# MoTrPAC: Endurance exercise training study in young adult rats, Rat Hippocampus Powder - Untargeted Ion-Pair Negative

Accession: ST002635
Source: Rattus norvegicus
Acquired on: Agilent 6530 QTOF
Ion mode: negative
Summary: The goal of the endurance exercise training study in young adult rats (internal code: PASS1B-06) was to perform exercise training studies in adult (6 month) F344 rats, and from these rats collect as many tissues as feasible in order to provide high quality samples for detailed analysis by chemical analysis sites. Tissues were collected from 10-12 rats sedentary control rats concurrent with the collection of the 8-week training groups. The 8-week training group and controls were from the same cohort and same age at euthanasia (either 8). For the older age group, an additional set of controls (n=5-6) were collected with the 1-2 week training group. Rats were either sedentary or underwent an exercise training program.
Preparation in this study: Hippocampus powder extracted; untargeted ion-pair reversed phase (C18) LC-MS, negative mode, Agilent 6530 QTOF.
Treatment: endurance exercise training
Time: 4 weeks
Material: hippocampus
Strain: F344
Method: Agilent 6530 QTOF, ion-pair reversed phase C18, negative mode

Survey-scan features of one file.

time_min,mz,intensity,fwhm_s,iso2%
14.63,1122.034,1.4e3,14,-
14.63,1032.023,1.3e3,13,-
14.63,992.014,1.3e3,9,-
14.63,1012.025,1.1e3,17,-
14.65,749.468,4.6e3,7,-
14.65,793.493,3.5e3,7,-
14.65,227.202,3.5e3,8,-
14.65,705.441,3.1e3,7,-
14.65,1038.606,2.9e3,7,-
14.65,1126.657,2.7e3,8,-
14.65,646.326,2.7e3,15,-
14.65,950.553,2.4e3,6,-
14.65,994.580,2.4e3,6,-
14.65,586.328,2.0e3,17,-
14.65,489.365,1.9e3,18,-
14.65,632.280,1.7e3,21,-
14.65,478.147,1.7e3,9,-
14.65,991.599,1.7e3,8,-
14.65,518.268,1.6e3,9,-
14.65,558.431,1.5e3,6,-
14.65,1035.629,1.4e3,11,-
14.65,1182.036,1.4e3,15,-
14.65,932.469,1.4e3,8,-
14.65,1178.045,1.4e3,9,-
14.65,1044.022,1.4e3,19,-
14.65,143.991,1.3e3,31,-
14.65,475.338,1.3e3,10,-
14.65,1141.034,1.3e3,14,-
14.65,1074.026,1.2e3,10,-
14.65,554.455,1.1e3,15,-
14.66,1146.032,1.4e3,22,-
14.66,1163.021,1.4e3,7,-
14.66,840.491,1.3e3,6,-
14.66,618.300,1.2e3,5,-
14.68,645.312,3.0e3,5,-
14.68,132.923,2.2e3,7,-
14.68,841.445,1.9e3,8,-
14.68,647.320,1.7e3,9,-
14.68,112.985,1.5e3,14,-
14.68,1058.016,1.1e3,12,-
14.70,481.124,5.6e3,9,-
14.70,566.101,5.5e3,8,-
14.70,734.412,4.4e3,7,-
14.70,399.347,4.4e3,6,-
14.70,393.172,3.9e3,10,-
14.70,494.332,3.4e3,31,-
14.70,506.204,2.9e3,6,-
14.70,651.079,2.9e3,10,-
14.70,810.598,2.9e3,24,-
14.70,448.154,2.6e3,7,-
14.70,661.416,2.2e3,6,-
14.70,953.447,2.1e3,9,-
14.70,736.056,2.0e3,8,-
14.70,574.310,1.8e3,11,-
14.70,906.015,1.5e3,17,-
14.70,882.615,1.3e3,24,-
14.70,1156.030,1.2e3,11,-
14.70,730.303,1.2e3,7,-
14.70,1092.044,1.2e3,14,-
14.70,323.170,1.1e3,8,-
14.71,481.258,5.5e3,8,-
14.71,363.178,4.1e3,8,-
14.71,397.227,3.9e3,8,-
14.71,366.152,3.6e3,6,-
14.71,441.253,3.2e3,4,-
14.71,529.468,3.1e3,7,-
14.71,130.944,3.1e3,16,-
14.71,730.620,2.6e3,31,-
14.71,931.466,2.0e3,8,-
14.71,445.180,1.9e3,7,-
14.71,526.316,1.9e3,5,-
14.71,822.611,1.8e3,36,-
14.71,821.033,1.7e3,7,-
14.71,728.267,1.6e3,7,-
14.71,597.308,1.3e3,5,-
14.71,1140.023,1.3e3,16,-
14.71,1170.036,1.3e3,11,-
14.71,668.627,1.2e3,22,-
14.71,617.393,1.1e3,9,-
14.73,874.222,5.0e3,9,-
14.73,485.278,3.2e3,6,-
14.73,959.198,2.5e3,10,-
14.73,783.295,2.5e3,10,-
14.73,1044.177,2.2e3,9,-
14.73,1129.151,1.4e3,7,-
14.73,1082.019,1.2e3,12,-
14.75,590.250,4.0e3,10,-
14.75,914.072,2.8e3,4,-
14.75,786.269,2.8e3,10,-
14.75,570.329,2.8e3,31,-
14.75,1143.760,2.3e3,4,-
14.75,1188.566,1.7e3,5,-
14.75,1185.706,1.3e3,4,-
14.75,871.247,1.2e3,9,-
14.76,507.274,5.4e3,11,-
14.76,533.288,4.3e3,7,-
14.76,1186.713,2.2e3,5,-
14.76,541.311,1.5e3,6,-
14.76,528.474,1.5e3,12,-
14.76,265.148,1.3e3,5,-
